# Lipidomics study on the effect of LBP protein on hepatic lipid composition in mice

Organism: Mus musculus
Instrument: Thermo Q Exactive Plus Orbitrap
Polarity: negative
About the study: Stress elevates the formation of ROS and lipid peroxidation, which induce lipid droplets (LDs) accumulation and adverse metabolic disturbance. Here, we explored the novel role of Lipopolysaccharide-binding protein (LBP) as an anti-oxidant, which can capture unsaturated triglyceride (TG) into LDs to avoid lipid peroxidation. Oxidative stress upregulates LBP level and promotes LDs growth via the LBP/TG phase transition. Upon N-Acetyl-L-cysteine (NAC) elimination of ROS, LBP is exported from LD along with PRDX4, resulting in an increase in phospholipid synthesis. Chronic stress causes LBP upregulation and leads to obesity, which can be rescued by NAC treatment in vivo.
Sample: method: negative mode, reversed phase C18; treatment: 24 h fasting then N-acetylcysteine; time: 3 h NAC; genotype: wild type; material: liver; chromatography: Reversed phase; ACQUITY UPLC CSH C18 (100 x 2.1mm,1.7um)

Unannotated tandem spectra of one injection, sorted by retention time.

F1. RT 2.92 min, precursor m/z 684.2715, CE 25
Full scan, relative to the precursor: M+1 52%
m/z:
112.9846 129.0918 143.9330 196.0376 226.7519 283.2645 301.2260 351.2522 480.3095 548.2947
Rel. Int.:
12 4 4 7 13 49 8 4 100 22

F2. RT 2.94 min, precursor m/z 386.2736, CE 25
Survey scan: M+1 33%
m/z:
107.9522 111.8839 148.0431 269.0014 294.2808 295.1192 301.2073 301.2416 338.2707 386.2754
Rel. Int.:
5 4 30 4 5 4 8 6 17 100

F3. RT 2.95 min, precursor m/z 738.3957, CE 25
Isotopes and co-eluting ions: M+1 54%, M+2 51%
m/z:
75.9458 99.9245 110.9492 115.9197 290.9260 308.1893 374.1341 410.1552 424.1322 738.3881
Rel. Int.:
16 100 16 39 15 12 16 68 31 70

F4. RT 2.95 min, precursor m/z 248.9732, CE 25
m/z:
112.9842 248.9729
Rel. Int.:
1 100

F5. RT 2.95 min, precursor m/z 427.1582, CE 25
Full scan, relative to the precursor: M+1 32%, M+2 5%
m/z:
99.9247 100.9326 115.9197 116.9275 220.9902 239.0022 255.2329 409.1484 423.1284 427.1579
Rel. Int.:
100 22 99 45 5 8 16 13 12 78

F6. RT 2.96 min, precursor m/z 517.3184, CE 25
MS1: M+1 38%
m/z:
113.0233 169.0309 187.0414 201.0570 255.2334 261.0782 397.2760 427.2851 457.2980 517.3188
Rel. Int.:
21 10 12 9 52 8 13 20 25 100

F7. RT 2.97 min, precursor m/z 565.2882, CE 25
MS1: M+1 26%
m/z:
196.0370 277.1227 279.2323 280.2360 283.2643 284.2668 480.3092 481.3130 505.3166 565.2837
Rel. Int.:
13 11 8 18 100 11 83 12 16 63

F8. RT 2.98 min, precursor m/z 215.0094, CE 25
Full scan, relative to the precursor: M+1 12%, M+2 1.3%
m/z:
214.9611 214.9703 215.0093 215.0481 215.0585 215.1283
Rel. Int.:
1 1 100 1 1 1

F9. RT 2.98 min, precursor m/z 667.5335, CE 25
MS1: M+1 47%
m/z:
255.2327 256.2361 667.5342
Rel. Int.:
100 4 23

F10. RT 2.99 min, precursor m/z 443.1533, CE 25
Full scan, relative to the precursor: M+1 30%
m/z:
99.9250 113.0235 115.9197 116.9274 187.0415 227.2314 301.2205 375.1416 411.1623 425.1422
Rel. Int.:
52 24 100 56 22 27 19 18 33 31

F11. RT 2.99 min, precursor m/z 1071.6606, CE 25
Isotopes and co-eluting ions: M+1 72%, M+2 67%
m/z:
110.9446 228.0471 283.2638 301.2242 421.1961 480.3091 548.2953
Rel. Int.:
4 9 37 5 4 100 14

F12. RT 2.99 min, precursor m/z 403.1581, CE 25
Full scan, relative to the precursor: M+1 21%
m/z:
99.9247 100.9327 115.9197 116.9275 253.0172 266.0246 292.0413 385.1483 399.1263 403.1584
Rel. Int.:
75 5 49 43 11 6 5 10 9 100

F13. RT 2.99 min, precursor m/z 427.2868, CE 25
m/z:
99.9247 100.9326 113.9253 115.9197 116.9275 239.0002 255.2328 409.1472 423.1273 427.2876
Rel. Int.:
91 12 7 100 42 7 26 12 11 30

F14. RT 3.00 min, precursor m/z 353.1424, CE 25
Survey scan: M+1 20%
m/z:
88.0394 99.9248 110.9369 115.9197 116.9276 301.2075 309.1530 323.1313 341.1426 353.1427
Rel. Int.:
1 10 1 8 29 1 2 1 4 100

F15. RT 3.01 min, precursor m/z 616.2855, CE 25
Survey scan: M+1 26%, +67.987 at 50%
m/z:
112.9848 196.0376 282.0230 283.2639 310.0182 480.2525 480.3094 480.3897 502.2769 548.2891
Rel. Int.:
3 9 3 44 3 2 100 2 3 34

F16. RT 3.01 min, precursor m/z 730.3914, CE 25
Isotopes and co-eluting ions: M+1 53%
m/z:
99.9246 115.9197 116.9276 226.8654 301.2265 403.1578 417.1400 427.1573 489.8419 534.6266
Rel. Int.:
51 64 19 35 19 100 15 77 11 12

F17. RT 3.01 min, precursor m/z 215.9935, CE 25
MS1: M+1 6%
m/z:
144.0081 215.9933
Rel. Int.:
2 100

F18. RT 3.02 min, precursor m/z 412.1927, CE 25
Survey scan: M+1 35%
m/z:
99.9246 115.9194 116.9277 148.0430 155.9511 255.2325 306.2817 320.2939 364.2835 412.1925
Rel. Int.:
15 2 3 19 31 5 2 3 9 100

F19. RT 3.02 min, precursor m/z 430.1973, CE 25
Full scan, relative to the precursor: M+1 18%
m/z:
99.9248 100.9327 115.9197 116.9197 116.9278 117.9276 172.9540 173.9551 412.1932 430.1991
Rel. Int.:
7 5 100 49 9 5 15 11 10 24

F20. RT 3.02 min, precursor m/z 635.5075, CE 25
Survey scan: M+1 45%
m/z:
141.8276 158.8746 168.0450 186.1113 235.2151 255.2326 281.2477 301.2213 379.2655 635.5073
Rel. Int.:
1 1 1 1 1 25 8 2 1 100

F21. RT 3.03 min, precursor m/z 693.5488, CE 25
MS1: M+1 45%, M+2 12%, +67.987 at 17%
m/z:
255.2327 281.2484 282.2517 693.5489
Rel. Int.:
17 100 4 12

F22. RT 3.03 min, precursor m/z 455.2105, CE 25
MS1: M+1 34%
m/z:
99.9247 100.9248 100.9324 115.9197 116.9276 117.9354 118.9357 172.9541 381.1728 397.1668
Rel. Int.:
23 5 8 80 62 17 7 100 5 6

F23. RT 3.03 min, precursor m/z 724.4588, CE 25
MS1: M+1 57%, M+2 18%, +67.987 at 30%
m/z:
99.9248 115.9197 157.9672 255.2328 358.1814 396.1979 412.1928 414.2079 651.4302 724.4589
Rel. Int.:
16 4 8 28 5 5 5 5 18 100

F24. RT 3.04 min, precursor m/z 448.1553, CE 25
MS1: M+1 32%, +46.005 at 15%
m/z:
99.9247 100.9326 115.9197 116.9274 144.9221 301.2096 358.1716 385.1466 403.1590 404.1747
Rel. Int.:
84 8 100 12 31 9 11 7 48 18

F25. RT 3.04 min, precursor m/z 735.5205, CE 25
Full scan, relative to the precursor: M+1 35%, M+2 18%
m/z:
255.2327 256.2357 667.5336 735.5223
Rel. Int.:
100 4 77 3

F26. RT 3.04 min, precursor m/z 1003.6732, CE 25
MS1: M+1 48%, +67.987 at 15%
m/z:
196.0375 222.8398 283.2278 283.2640 412.1898 480.3095 480.3898 660.6978 682.3032 886.2010
Rel. Int.:
7 2 3 74 4 100 3 2 2 3

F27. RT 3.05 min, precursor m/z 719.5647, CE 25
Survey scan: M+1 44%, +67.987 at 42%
m/z:
281.2484 282.2519 719.5654
Rel. Int.:
100 5 8

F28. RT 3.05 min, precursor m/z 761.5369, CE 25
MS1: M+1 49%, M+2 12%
m/z:
255.2329 281.2485 282.2514 693.5496 761.5381
Rel. Int.:
20 100 4 43 5

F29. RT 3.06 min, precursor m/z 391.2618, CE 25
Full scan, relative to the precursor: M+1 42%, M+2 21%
m/z:
158.9374 174.9561 202.9283 226.8384 226.9961 255.2325 300.8755 301.2072 306.8835 362.8753
Rel. Int.:
14 16 44 37 14 100 16 21 14 15

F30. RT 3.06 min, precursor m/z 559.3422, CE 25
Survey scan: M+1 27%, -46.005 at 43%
m/z:
130.0320 146.0814 217.1202 253.2169 259.1104 277.0875 277.1225 299.2614 312.2351 491.1675
Rel. Int.:
5 8 5 6 5 4 100 4 4 5

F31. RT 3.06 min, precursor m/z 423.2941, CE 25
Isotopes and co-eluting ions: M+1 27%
m/z:
91.9852 248.0229 273.7886 421.2031 423.2941
Rel. Int.:
1 1 1 2 100

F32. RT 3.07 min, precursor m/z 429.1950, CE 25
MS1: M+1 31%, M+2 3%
m/z:
99.9248 100.9325 115.9197 116.9276 172.9540 355.1583 381.1761 429.1960
Rel. Int.:
5 8 100 8 16 2 2 15

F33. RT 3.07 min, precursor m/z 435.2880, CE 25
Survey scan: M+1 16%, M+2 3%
m/z:
78.9578 110.9842 167.0107 179.0377 267.2693 403.2615 435.2882
Rel. Int.:
3 9 21 1 6 2 100

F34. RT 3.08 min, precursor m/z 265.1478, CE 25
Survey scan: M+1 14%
m/z:
96.9589 265.1476
Rel. Int.:
6 100

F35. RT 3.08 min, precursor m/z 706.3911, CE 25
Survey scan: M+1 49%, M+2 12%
m/z:
99.9248 115.9196 116.9275 226.9387 253.0174 266.0261 385.1475 399.1267 403.1581 417.1372
Rel. Int.:
23 15 13 3 6 4 6 6 100 9

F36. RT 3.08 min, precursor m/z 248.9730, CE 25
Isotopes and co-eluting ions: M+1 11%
m/z:
112.9846 180.9117 248.9730
Rel. Int.:
6 1 100

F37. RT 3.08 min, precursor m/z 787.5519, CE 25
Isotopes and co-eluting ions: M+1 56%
m/z:
255.2330 281.2484 282.2519 531.1888 719.5649
Rel. Int.:
3 100 4 3 27

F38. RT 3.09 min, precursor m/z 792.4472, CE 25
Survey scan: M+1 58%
m/z:
99.9247 157.9677 255.2327 396.2003 412.1932 414.2071 651.4310 724.3127 724.4594 792.4460
Rel. Int.:
7 3 15 3 4 3 10 3 100 2

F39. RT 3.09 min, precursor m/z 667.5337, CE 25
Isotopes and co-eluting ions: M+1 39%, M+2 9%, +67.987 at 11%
m/z:
255.2328 256.2360 667.5339
Rel. Int.:
100 4 39

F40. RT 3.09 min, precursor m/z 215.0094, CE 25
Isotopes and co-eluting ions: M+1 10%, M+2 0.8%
m/z:
214.9597 215.0093 215.0481 215.0574 215.1275
Rel. Int.:
1 100 1 1 1

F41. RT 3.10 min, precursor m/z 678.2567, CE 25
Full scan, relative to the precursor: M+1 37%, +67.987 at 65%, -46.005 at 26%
m/z:
236.9474 279.9901 298.0008 304.9356 325.9951 365.9882 413.2233 518.2592 564.2626 632.2463
Rel. Int.:
9 4 10 9 19 8 12 4 100 14

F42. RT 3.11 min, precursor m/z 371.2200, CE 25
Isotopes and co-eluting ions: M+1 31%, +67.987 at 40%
m/z:
110.9425 129.9636 259.2432 303.1946 303.2332 341.2876 371.2211
Rel. Int.:
3 3 6 6 100 4 26

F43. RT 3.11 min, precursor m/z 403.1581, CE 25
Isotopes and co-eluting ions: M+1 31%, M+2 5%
m/z:
99.9247 100.9325 115.9197 116.9275 253.0176 266.0252 292.0416 385.1481 399.1267 403.1582
Rel. Int.:
76 11 45 43 10 6 5 11 10 100

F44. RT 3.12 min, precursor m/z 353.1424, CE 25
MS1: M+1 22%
m/z:
99.9248 100.9323 115.9197 116.9275 117.9354 281.2415 309.1525 341.1428 349.1116 353.1426
Rel. Int.:
12 1 7 29 1 2 3 4 1 100

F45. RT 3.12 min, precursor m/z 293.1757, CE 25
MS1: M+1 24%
m/z:
193.1584 220.1463 221.1542 236.0770 236.1050 236.1327 249.1857 293.1780
Rel. Int.:
6 17 70 3 100 2 4 86

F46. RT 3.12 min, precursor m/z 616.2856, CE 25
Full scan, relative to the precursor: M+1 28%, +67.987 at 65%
m/z:
112.9846 196.0370 283.2643 301.2178 480.2276 480.3093 480.3900 502.2838 548.2913
Rel. Int.:
3 7 48 2 2 100 3 2 20

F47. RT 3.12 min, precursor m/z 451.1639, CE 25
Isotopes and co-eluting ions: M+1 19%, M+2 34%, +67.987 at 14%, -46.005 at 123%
m/z:
89.9245 90.9324 106.9274 226.8186 283.2633 303.2333 347.1529 349.1685 361.1707 393.1587
Rel. Int.:
72 95 39 30 77 33 41 51 33 100

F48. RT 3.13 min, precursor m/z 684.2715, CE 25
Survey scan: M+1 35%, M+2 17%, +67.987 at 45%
m/z:
79.9337 112.9846 149.8832 196.0386 264.0232 283.2641 301.2143 480.3093 502.2932 548.2938
Rel. Int.:
3 13 3 7 3 40 14 100 3 23

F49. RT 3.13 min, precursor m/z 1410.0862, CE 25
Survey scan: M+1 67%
m/z:
255.2327 255.2624 256.2350 281.2123 281.2484 282.2526 667.5330 693.5482 719.5623 1410.0972
Rel. Int.:
42 3 4 3 100 8 16 22 13 3

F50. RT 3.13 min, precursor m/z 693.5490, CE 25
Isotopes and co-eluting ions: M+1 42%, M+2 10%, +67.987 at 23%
m/z:
255.2327 281.2484 282.2515 693.5496
Rel. Int.:
37 100 5 27

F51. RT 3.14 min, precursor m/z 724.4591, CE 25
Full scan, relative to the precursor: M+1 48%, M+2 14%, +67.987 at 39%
m/z:
99.9247 157.9667 255.2329 358.1829 396.1970 412.1926 414.2094 438.2084 651.4311 724.4588
Rel. Int.:
14 8 29 5 5 4 5 4 17 100

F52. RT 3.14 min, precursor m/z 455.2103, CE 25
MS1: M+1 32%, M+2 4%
m/z:
99.9247 100.9246 100.9325 115.9197 116.9275 117.9355 118.9354 172.9541 281.2485 397.1702
Rel. Int.:
24 6 10 100 42 15 5 74 5 5

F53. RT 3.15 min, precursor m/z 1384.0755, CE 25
m/z:
228.0915 228.1156 255.2325 256.2344 281.2485 282.2529 301.2126 667.5330 692.5411 693.5493
Rel. Int.:
7 8 100 6 70 6 6 46 5 45

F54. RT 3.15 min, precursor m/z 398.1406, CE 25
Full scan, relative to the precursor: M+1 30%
m/z:
99.9248 110.9412 115.9195 116.9275 141.9351 144.9229 229.2778 301.2198 330.2503 353.1427
Rel. Int.:
100 7 31 9 18 15 9 10 9 46

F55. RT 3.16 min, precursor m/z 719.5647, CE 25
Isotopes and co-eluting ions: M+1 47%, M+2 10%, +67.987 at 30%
m/z:
281.2484 282.2521 719.5654
Rel. Int.:
100 5 17

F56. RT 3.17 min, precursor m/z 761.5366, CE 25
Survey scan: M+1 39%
m/z:
77.0604 255.2328 256.2362 281.2485 282.2515 693.5492 761.5357
Rel. Int.:
3 50 2 100 6 92 4

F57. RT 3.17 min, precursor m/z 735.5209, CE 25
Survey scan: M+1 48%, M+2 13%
m/z:
255.2327 256.2362 303.2325 667.5333 735.5217
Rel. Int.:
100 4 3 77 3

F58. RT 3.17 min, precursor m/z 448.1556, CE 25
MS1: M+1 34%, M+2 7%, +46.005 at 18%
m/z:
99.9247 115.9198 118.8989 121.0573 144.9232 227.2674 301.2194 358.1721 403.1599 404.1795
Rel. Int.:
90 100 31 7 39 17 15 10 67 15

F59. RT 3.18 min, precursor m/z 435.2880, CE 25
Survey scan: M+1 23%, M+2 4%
m/z:
78.9580 110.9842 167.0107 267.2693 403.2623 435.2881
Rel. Int.:
4 10 20 7 1 100

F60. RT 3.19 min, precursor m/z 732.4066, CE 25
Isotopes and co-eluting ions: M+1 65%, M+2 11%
m/z:
99.9248 115.9197 116.9278 227.0375 253.0169 301.2184 385.1465 403.1582 417.1366 429.1740
Rel. Int.:
55 33 30 11 7 9 7 100 11 90
